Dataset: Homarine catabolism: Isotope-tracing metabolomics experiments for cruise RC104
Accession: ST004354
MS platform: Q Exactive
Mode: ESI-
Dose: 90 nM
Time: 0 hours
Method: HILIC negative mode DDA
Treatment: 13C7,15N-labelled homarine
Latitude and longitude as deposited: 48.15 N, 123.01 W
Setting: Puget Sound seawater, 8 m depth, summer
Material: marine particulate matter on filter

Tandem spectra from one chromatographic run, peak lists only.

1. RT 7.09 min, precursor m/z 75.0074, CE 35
S (>33%): 59.966
M (8-33%): 68.907

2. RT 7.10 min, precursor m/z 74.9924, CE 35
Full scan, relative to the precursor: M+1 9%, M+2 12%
S (>33%): 74.993
W (<8%): 59.966

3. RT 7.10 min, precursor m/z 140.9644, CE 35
S (>33%): 74.993
M (8-33%): 63.961 96.959
W (<8%): 59.012 60.935 63.963 93.033

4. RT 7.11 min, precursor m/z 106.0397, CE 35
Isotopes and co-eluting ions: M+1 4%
S (>33%): 106.040
M (8-33%): 64.018 65.013
W (<8%): 59.995

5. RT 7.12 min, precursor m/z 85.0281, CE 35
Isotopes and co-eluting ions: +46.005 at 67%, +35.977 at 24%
S (>33%): 85.028
M (8-33%): 68.955
W (<8%): 53.068

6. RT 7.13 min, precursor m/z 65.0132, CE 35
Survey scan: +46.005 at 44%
S (>33%): 65.013
W (<8%): 62.963

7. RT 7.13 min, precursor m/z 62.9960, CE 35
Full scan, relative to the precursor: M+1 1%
S (>33%): 62.996

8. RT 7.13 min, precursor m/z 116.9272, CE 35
S (>33%): 116.927
M (8-33%): 99.925
W (<8%): 71.049 73.028 90.009

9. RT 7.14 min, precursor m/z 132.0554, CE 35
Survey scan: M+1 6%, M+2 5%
S (>33%): 67.029 91.029 132.056
M (8-33%): 65.013 81.045 105.045
W (<8%): 50.002 59.079 64.018 66.047 77.013 90.016 93.000

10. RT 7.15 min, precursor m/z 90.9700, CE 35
S (>33%): 50.002 74.990 90.970
W (<8%): 51.918 59.013 59.966 63.975 64.006 64.018 65.013 75.961

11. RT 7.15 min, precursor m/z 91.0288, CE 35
S (>33%): 91.029
M (8-33%): 50.002 74.990
W (<8%): 59.013 59.966 63.991 64.006 64.018 65.013 67.056 75.961

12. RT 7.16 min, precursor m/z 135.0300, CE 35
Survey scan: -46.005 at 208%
S (>33%): 92.024 135.030
W (<8%): 65.013 66.009 66.892 113.971 133.014

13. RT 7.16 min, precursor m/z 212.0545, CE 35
S (>33%): 63.961 64.969 141.001 146.096 148.112
M (8-33%): 92.049 136.043 156.012
W (<8%): 93.033 134.027

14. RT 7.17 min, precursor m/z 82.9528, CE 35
S (>33%): 82.953
W (<8%): 65.013 66.958

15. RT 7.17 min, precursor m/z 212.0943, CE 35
S (>33%): 63.961 64.969 141.001 146.097 148.112
M (8-33%): 92.049 136.043 156.011
W (<8%): 93.033 134.027

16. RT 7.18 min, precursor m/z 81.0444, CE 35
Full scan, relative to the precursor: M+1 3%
S (>33%): 81.045
M (8-33%): 65.013
W (<8%): 64.018

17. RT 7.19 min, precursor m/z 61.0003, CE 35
S (>33%): 60.992

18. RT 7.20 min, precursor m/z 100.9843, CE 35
S (>33%): 56.995 74.993
M (8-33%): 58.029 60.992 67.034

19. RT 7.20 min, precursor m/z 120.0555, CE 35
S (>33%): 120.056
M (8-33%): 61.987
W (<8%): 65.013 78.906 79.029 103.919 105.032 117.871

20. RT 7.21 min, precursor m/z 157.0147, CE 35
S (>33%): 90.970 93.053 157.015
M (8-33%): 65.013 74.993 92.049 115.029 130.040 134.022
W (<8%): 78.972 79.980 81.976 89.013 91.029 113.059 116.927 133.984 134.972

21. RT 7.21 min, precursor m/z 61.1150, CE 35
S (>33%): 60.992

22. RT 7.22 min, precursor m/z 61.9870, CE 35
S (>33%): 61.987
M (8-33%): 61.995

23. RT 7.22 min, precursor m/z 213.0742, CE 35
S (>33%): 213.078
M (8-33%): 63.961 64.969 149.116
W (<8%): 65.968 66.965 92.049 93.053 136.043 137.046 141.001 142.004 146.097 147.100 148.112 156.012 157.015

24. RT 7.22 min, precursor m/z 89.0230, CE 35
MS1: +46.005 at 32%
S (>33%): 89.023
W (<8%): 71.013 75.908 87.008

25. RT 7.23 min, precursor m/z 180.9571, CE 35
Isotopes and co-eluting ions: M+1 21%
S (>33%): 74.993 140.964
M (8-33%): 158.975
W (<8%): 61.987 63.913 75.993 78.918 78.958 80.915 95.975 180.957

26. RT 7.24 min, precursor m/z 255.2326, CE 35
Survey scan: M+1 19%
S (>33%): 255.233

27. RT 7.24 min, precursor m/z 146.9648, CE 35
S (>33%): 61.987
W (<8%): 78.922 82.040 105.044 106.040 119.024

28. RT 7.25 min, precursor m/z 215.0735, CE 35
S (>33%): 215.074
M (8-33%): 65.957 66.965 147.100 149.116
W (<8%): 92.049 93.053 138.038 139.042 142.996 144.000 144.008 148.961 151.122 158.007 159.011 171.019 175.010

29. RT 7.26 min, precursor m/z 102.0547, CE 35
S (>33%): 73.028 102.055
M (8-33%): 61.987
W (<8%): 55.078

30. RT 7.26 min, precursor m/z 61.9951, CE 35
S (>33%): 61.987
M (8-33%): 61.995

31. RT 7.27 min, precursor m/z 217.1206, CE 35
S (>33%): 53.922 102.869 177.008

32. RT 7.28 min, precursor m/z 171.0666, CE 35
S (>33%): 65.013 96.959 171.067
M (8-33%): 81.045 89.013 105.045 106.040 127.075 129.045 130.040 144.056
W (<8%): 86.891 144.043

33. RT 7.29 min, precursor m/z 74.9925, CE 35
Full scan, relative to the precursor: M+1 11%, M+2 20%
S (>33%): 74.993
W (<8%): 59.966

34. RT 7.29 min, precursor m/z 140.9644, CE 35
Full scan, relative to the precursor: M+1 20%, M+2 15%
S (>33%): 74.993
W (<8%): 59.043 63.961 70.993 96.959 125.114

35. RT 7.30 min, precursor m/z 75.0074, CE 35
S (>33%): 59.966

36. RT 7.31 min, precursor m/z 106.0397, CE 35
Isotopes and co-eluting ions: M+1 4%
S (>33%): 106.040
M (8-33%): 64.018 65.013
W (<8%): 59.995 79.029

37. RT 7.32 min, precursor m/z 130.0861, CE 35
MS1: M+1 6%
S (>33%): 130.086
M (8-33%): 65.013
W (<8%): 74.981 76.036 78.918 89.013 91.084

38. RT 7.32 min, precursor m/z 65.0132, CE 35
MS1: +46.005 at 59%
S (>33%): 65.013
W (<8%): 58.920 58.989 62.987

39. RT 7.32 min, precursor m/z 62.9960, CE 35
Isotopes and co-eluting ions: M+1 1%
S (>33%): 62.996
W (<8%): 60.992

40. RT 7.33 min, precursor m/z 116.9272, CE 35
S (>33%): 116.927
M (8-33%): 99.925
W (<8%): 71.049 73.028 90.008

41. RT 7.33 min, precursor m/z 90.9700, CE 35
S (>33%): 74.990 90.970
M (8-33%): 50.002 75.961
W (<8%): 59.013 59.966 62.931 63.931 64.018 65.013 75.902

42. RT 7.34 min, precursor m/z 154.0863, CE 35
S (>33%): 154.086
W (<8%): 66.034 118.999 127.075 141.988

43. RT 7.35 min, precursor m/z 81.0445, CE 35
S (>33%): 81.045
M (8-33%): 65.013
W (<8%): 64.018 75.897

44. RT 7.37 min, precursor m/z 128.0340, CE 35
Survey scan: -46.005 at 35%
S (>33%): 128.034
W (<8%): 75.946 76.002 79.956 99.024 125.853

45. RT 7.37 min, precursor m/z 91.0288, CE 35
S (>33%): 91.029
M (8-33%): 50.002 74.990
W (<8%): 59.013 59.966 64.018 65.013 75.961

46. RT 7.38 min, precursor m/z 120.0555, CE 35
S (>33%): 120.056
W (<8%): 54.915 59.089 61.987 65.013 65.997 70.081 73.006 79.029 103.919

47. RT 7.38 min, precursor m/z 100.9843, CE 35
S (>33%): 56.995 74.992
M (8-33%): 58.029 60.992 61.987 66.928 75.027 96.087

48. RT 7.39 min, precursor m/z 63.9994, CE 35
S (>33%): 63.999
W (<8%): 60.992

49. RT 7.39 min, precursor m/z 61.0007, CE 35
S (>33%): 60.992

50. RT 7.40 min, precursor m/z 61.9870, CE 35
S (>33%): 61.987
M (8-33%): 61.995

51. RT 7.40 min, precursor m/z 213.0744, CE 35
S (>33%): 213.078
M (8-33%): 63.961 64.969 149.115
W (<8%): 65.968 66.965 92.049 93.033 93.053 136.043 137.046 141.001 142.004 146.097 147.100 148.112 156.011 157.015

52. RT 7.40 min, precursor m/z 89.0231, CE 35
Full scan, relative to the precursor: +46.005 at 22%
S (>33%): 89.023
W (<8%): 67.061 71.012 72.894

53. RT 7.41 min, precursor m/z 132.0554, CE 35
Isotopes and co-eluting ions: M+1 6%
S (>33%): 67.029 91.029 105.045 132.056
M (8-33%): 65.013 81.045
W (<8%): 50.002 63.894 64.018 77.013 80.061 81.047 93.000 96.036 96.857

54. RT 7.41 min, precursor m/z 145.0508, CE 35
S (>33%): 118.040
M (8-33%): 99.080 100.925 145.051
W (<8%): 64.018 111.942 117.004

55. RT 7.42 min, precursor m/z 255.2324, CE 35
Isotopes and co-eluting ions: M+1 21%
S (>33%): 255.233

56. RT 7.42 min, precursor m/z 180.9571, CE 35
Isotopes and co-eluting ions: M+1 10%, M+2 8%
S (>33%): 74.993 140.964
M (8-33%): 158.975
W (<8%): 61.987 75.993 78.958 80.915 95.975 108.890 180.957

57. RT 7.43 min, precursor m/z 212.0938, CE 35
S (>33%): 63.961 64.969 141.000 146.097 148.112
M (8-33%): 92.049 136.043 156.011
W (<8%): 93.033 134.027

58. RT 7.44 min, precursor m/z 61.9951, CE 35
S (>33%): 61.987
M (8-33%): 61.995

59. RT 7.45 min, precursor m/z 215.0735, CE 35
S (>33%): 215.074
M (8-33%): 65.957 66.965 147.100 149.115
W (<8%): 61.987 64.969 92.049 93.053 138.038 139.042 142.996 144.000 144.008 148.961 158.007 159.011 171.019

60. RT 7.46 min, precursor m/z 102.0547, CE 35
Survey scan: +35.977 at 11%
S (>33%): 73.028 102.055
M (8-33%): 61.987
W (<8%): 82.921

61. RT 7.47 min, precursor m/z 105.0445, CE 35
S (>33%): 105.045
M (8-33%): 64.018
W (<8%): 59.995 65.013 66.946 75.961 75.992 87.924 91.122

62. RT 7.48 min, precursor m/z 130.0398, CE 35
S (>33%): 65.013 130.040
M (8-33%): 89.013
W (<8%): 53.030 53.978 56.033 94.994 103.029 119.991

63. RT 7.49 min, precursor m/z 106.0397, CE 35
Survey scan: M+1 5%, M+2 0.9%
S (>33%): 106.040
M (8-33%): 64.018 65.013
W (<8%): 59.995 79.029

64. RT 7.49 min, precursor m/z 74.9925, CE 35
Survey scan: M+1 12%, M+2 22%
S (>33%): 74.993
W (<8%): 59.966

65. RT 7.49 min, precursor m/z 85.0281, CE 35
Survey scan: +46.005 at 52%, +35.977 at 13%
S (>33%): 68.955 85.028
M (8-33%): 58.932 68.911 82.961

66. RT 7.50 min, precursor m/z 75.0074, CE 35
S (>33%): 59.966

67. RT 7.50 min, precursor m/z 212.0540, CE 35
S (>33%): 63.961 64.969 141.000 146.096 148.112
M (8-33%): 92.049 136.043 156.011
W (<8%): 93.033 134.027

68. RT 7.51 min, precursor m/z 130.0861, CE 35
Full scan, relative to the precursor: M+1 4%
S (>33%): 130.086
M (8-33%): 65.013 89.013
W (<8%): 58.988 88.018 88.089 103.029 124.102

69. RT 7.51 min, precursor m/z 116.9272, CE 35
S (>33%): 116.927
M (8-33%): 99.925
W (<8%): 73.028 90.008

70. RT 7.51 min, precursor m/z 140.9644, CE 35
S (>33%): 74.993
M (8-33%): 63.961
W (<8%): 75.993 83.020 83.966 93.033 96.959 104.056 138.026

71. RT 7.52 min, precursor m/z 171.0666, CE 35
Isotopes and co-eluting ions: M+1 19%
S (>33%): 65.013 144.056 171.067
M (8-33%): 89.013 96.959 105.044 106.040 127.075 130.040
W (<8%): 64.018 81.045 91.029 117.045 118.040 127.112 129.044 144.019 153.091

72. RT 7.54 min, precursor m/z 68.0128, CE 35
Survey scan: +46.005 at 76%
S (>33%): 50.002 68.013
W (<8%): 54.950 65.997

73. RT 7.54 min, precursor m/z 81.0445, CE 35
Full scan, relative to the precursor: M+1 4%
S (>33%): 81.045
M (8-33%): 65.013
W (<8%): 55.043 64.018

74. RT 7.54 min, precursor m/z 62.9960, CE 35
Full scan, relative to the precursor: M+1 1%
S (>33%): 62.996
W (<8%): 60.992
